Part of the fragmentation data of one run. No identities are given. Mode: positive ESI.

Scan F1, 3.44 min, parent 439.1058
strong (>30%): 233.0805 175.0755 137.0593
medium (5-30%): 311.1270 189.0905 187.0751 176.0791 174.0684 138.0635
weak (<5%): 279.1005 271.0958 234.0784 215.0694 201.0558 190.0971 188.0794 177.0901 160.0535 157.0645 129.0685 122.0366

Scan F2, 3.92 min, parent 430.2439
strong (>30%): 216.1227 159.0638
medium (5-30%): 430.2466 242.1378 217.1263 123.1156 115.0400 102.0929 99.0448
weak (<5%): 243.1439 176.0943 124.1225 81.0704

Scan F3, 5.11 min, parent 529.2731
strong (>30%): 312.1269 230.1544
medium (5-30%): 448.3058 447.3008 314.1310 313.1284 248.1649 231.1594 202.1223 178.1199
weak (<5%): 527.2810 218.1558

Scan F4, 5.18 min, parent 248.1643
strong (>30%): 230.1552 215.1306 202.1238 188.1049 187.0984
medium (5-30%): 216.1334 214.1203 204.1381 203.1248 201.1150 190.0881 186.0893 176.1094 174.1259 174.0917 173.1197 172.1105 160.0752 159.1077 158.0955 148.0767 147.0732 146.0618
weak (<5%): 218.1525

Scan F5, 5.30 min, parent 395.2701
strong (>30%): 178.1227
medium (5-30%): 202.1238 179.1252 150.0893
weak (<5%): 379.2453 339.2074 323.1717 258.1814 148.1944

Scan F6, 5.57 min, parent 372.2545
strong (>30%): 360.1833 239.1187
medium (5-30%): 361.1862 332.1512 331.1458 303.1499 217.1622 214.1252 199.1467 184.1237 178.1229 171.1173 138.0896
weak (<5%): 359.1701 347.1748 346.1624 173.1331

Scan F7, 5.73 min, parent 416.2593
strong (>30%): 416.2603
medium (5-30%): 359.2032 229.1408 228.1410 226.1224 213.1103 200.1069 185.0828
weak (<5%): 401.2286 386.2137 361.1905 331.1618 240.1392 227.1298 202.1201 186.0890

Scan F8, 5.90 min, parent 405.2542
strong (>30%): 405.2534 349.1929 332.1647
medium (5-30%): 390.2287 375.2077 350.1969 347.1782 334.1719 333.1676 320.1453 319.1436 308.1629 188.0971 178.1229
weak (<5%): 391.2335 389.2270 376.2098 351.1962 348.1801 335.1770 331.1757 321.1968 321.1575 317.1479 316.1548 309.1655 307.1405 304.1669 304.1327 218.1530 204.1359 203.1186 202.1209 189.1042 174.0918 173.0827

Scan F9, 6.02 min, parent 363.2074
strong (>30%): 363.2108 348.1843 319.1935 225.1656
medium (5-30%): 335.1699 334.1653 321.1978 320.1972 201.1197 149.0230

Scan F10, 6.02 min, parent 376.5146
strong (>30%): 362.2023 332.2256 323.1700 226.1255 215.1270 187.1023
medium (5-30%): 349.2016 348.1884

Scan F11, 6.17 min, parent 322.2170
strong (>30%): 322.2162
medium (5-30%): 306.1832 294.1839 292.1712
weak (<5%): 307.1882 295.1851 293.1742 278.1574 265.1831 264.1403

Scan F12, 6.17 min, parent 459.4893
strong (>30%): 246.1497 230.2482
medium (5-30%): 447.2629 231.2525 216.1383

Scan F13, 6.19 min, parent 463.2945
strong (>30%): 246.1488
medium (5-30%): 461.2834 247.1518 218.1516 216.1369 188.1080 178.1234
weak (<5%): 447.2597 406.2216 390.2149 389.2276 389.1927 231.1270 230.1130 228.1424 203.0959 201.1117

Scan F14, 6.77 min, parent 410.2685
strong (>30%): 410.2697
medium (5-30%): 240.1371 233.1382 232.1336 231.1291 218.1139 217.1120 121.1020
weak (<5%): 122.1022

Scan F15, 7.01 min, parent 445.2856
strong (>30%): 445.2866 431.2689 308.2006 293.1770 230.1545 228.1380
medium (5-30%): 432.2737 430.2618 429.2542 415.2404 414.2398 401.2240 399.2414 389.2241 387.2090 385.2249 309.2029 294.1826 268.1707 258.1844 231.1575 229.1421 202.1223 200.1066 188.1082 174.0908
weak (<5%): 416.2446 403.2339 402.2281 390.2291 384.2220 375.2003 374.1996 201.1134 178.1229 160.0765

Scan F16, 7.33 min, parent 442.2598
strong (>30%): 431.2717 230.1543
medium (5-30%): 432.2669 402.2314 202.1237 135.0765 119.0840

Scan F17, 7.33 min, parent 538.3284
strong (>30%): 538.3342
medium (5-30%): 508.3080 321.1742 306.1488

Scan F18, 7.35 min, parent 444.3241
strong (>30%): 431.2700 230.1539
medium (5-30%): 432.2725 231.1571 202.1230
weak (<5%): 444.3215 215.1319 203.1289 188.1050 187.1016 175.0994 174.0911

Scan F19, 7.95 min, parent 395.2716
strong (>30%): 178.1225
medium (5-30%): 379.2554 258.1881 242.1498 179.1258 150.0898 149.0816

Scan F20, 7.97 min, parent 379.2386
strong (>30%): 230.1542 215.1297
medium (5-30%): 379.2408 349.1894 335.1826 321.1665 231.1535 227.1331 216.1326 214.1207 202.1212 150.0880

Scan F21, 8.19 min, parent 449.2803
strong (>30%): 432.2728 431.2695
medium (5-30%): 449.2829 416.2451 415.2360 402.2269 401.2202 387.2041 361.1882 216.1369 202.1242 188.1066
weak (<5%): 433.2784 406.2771 403.2419 388.2174 376.2172 375.2048 373.1884 362.1982 359.1799 347.1917 345.1570 281.1654 258.1885 243.1601 230.1549 228.1421 218.1490 215.1317 214.1210 201.1157 172.0737 171.1037

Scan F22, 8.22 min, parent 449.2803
strong (>30%): 431.2686
medium (5-30%): 449.2753 432.2733 416.2452 415.2337 402.2196 401.2240 388.2124 387.2021 376.2181 373.1909 230.1541 217.1436 216.1390 202.1214 188.1122
weak (<5%): 258.1828 218.1523

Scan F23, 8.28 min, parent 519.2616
strong (>30%): 519.2629
medium (5-30%): 364.1734 363.1717 307.1062
weak (<5%): 516.3013 419.2357 308.1111 251.0499

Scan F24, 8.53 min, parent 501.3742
strong (>30%): 501.3768
medium (5-30%): 499.2599 203.0541
weak (<5%): 499.3943 230.1524 216.1389 188.1051

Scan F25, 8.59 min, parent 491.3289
strong (>30%): 258.1851 256.1697 241.1473
medium (5-30%): 274.1786 259.1892 257.1730 242.1517
weak (<5%): 488.3126 275.1827 243.1599 228.1402 226.1235 215.1320

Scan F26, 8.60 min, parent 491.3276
strong (>30%): 258.1849 256.1694 241.1463
medium (5-30%): 274.1785 259.1897 257.1724 243.1594 242.1514
weak (<5%): 489.3142 488.3184 275.1830 228.1359 215.1261

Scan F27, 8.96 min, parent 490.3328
strong (>30%): 490.3315
medium (5-30%): 473.3242 472.3220
weak (<5%): 474.3209 442.2848 432.2907 416.2590 414.2421 354.2542 353.2503 335.2358 326.2468 325.2428 324.2316 324.1841 314.1742 310.2156 310.1843 308.2023 299.1848 298.1857 282.1896 183.1037 178.1246 173.1344 167.1034 165.0911 109.0996

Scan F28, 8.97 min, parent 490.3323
strong (>30%): 490.3318
medium (5-30%): 473.3210 472.3221 353.2497 324.2325 314.1744 165.0903
weak (<5%): 474.3173 442.2644 432.2963 430.2777 416.2564 414.2465 336.2474 335.2365 326.2397 325.2422 315.1829 310.2184 310.1908 298.1781 293.1903 282.1905 272.1663 258.1829 183.1021 178.1261 173.1300 167.1002 138.0975 135.1183 133.1043 121.0997 119.0862

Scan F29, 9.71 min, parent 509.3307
strong (>30%): 495.3105 494.3044
medium (5-30%): 496.3123 491.3368 404.2554 343.1913 306.1911 305.1734 304.1674 292.1638 291.1622 133.0599

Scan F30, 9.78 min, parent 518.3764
strong (>30%): 417.2559 362.1972 361.1935
medium (5-30%): 474.3274 473.3194 418.2573 306.1324 305.1324
weak (<5%): 419.2616 363.2010 305.0836

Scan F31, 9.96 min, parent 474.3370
strong (>30%): 474.3365
medium (5-30%): 418.2755 269.1743 268.1707
weak (<5%): 471.3650 431.2856 429.3166 420.2822 419.2770 390.2805 374.2505 352.2287 339.2177 338.2623 338.2141 323.2270 310.1805 296.2039 258.1857 179.1447

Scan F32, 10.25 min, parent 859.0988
strong (>30%): 588.3893 587.3874 203.1435
medium (5-30%): 589.3900 565.4057 363.2705 204.1465 133.0642
weak (<5%): 566.4090 283.2052 271.2060 269.1876 217.1594 215.1437 205.1585 191.1424 147.1171 139.1124 134.0706 113.0958

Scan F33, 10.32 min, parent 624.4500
strong (>30%): 622.0295
medium (5-30%): 540.0067 203.1432 133.0648
weak (<5%): 558.0177 477.9896 257.1899 243.1751 191.1430 147.1172

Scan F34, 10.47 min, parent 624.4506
strong (>30%): 622.0294
medium (5-30%): 540.0066
weak (<5%): 558.0177 477.9898 475.9941 393.9709

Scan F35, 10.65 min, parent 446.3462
strong (>30%): 446.3398 444.3265 391.2831 390.2809
medium (5-30%): 334.2198
weak (<5%): 388.2690 360.2318 345.2460 230.1537 149.0222

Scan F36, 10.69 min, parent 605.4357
strong (>30%): 243.1745 133.0648
medium (5-30%): 255.1746 244.1774 203.1432 137.0957 134.0679 109.1011
weak (<5%): 605.4335 257.1888 245.1830 225.1653 201.1265 197.1334 191.1436 185.1332 183.1177 179.1443 173.1321 161.1321 159.1167 157.1007 147.1164 145.1001 143.0851 139.1127 133.1012 121.1012 119.0854 105.0692

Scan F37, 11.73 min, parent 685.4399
strong (>30%): 685.4363

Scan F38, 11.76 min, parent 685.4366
strong (>30%): 685.4368
weak (<5%): 665.4662

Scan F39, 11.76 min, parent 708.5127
strong (>30%): 664.4583 663.4551 608.3943 607.3930 552.3326 551.3292 495.2669
medium (5-30%): 665.4611 609.3967 553.3346 496.2709 439.2043
weak (<5%): 708.5153 497.2769 440.2113

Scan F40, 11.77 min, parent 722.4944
strong (>30%): 685.4367
medium (5-30%): 686.4395 664.4574 663.4550 608.3945 607.3925 552.3330 551.3292 496.2679 495.2668
weak (<5%): 665.4611 609.3946 553.3335 439.2031

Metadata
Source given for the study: food metagenome
Mass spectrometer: maXis
Extract: ethanol-water (9:1)
Food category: reference material_animalfeedorsupplement
Setting: liquid
Method: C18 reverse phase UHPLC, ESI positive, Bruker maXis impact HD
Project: GFOP - Food - Beverage - Data set 1
